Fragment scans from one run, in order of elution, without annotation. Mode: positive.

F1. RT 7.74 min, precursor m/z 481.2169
**TOP (50-100%)** 481.2171, 401.2566, 375.2401, 287.1878
**HIGH (20-50%)** 419.2656, 261.1755, 313.2027, 331.2129, 225.1524, 437.1816

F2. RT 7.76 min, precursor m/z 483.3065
**TOP (50-100%)** 483.3048
**MID (5-20%)** 480.2971, 243.1570, 331.2136, 401.1765, 480.8008
**LOW (0-5%)** 481.2147, 383.1487

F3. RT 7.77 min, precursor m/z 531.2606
**TOP (50-100%)** 531.2590
**MID (5-20%)** 411.3147
**LOW (0-5%)** 451.3078, 142.9376, 528.3400

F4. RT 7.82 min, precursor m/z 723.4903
**TOP (50-100%)** 723.4847

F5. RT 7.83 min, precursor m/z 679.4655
**TOP (50-100%)** 679.4581

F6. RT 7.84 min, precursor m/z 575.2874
**TOP (50-100%)** 575.2828
**MID (5-20%)** 455.3294, 495.3235
**LOW (0-5%)** 193.0479

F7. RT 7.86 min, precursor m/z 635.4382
**TOP (50-100%)** 635.4329
**LOW (0-5%)** 596.1014, 596.6179, 339.1575

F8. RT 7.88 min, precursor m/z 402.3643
**TOP (50-100%)** 283.2651
**HIGH (20-50%)** 284.2667
**LOW (0-5%)** 285.2670, 283.8155

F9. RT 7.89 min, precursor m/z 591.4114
**TOP (50-100%)** 591.4078
**LOW (0-5%)** 495.3950

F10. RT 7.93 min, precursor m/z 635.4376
**TOP (50-100%)** 635.4343
**MID (5-20%)** 635.2840

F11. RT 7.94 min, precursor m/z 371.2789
**TOP (50-100%)** 371.2755
**HIGH (20-50%)** 313.2704
**MID (5-20%)** 314.2784, 311.3127, 177.0023

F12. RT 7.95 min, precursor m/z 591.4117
**TOP (50-100%)** 591.4080
**MID (5-20%)** 133.0842

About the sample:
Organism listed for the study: Homo sapiens
Instrument: maXis
Sample: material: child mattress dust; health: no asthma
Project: Mattress Dust
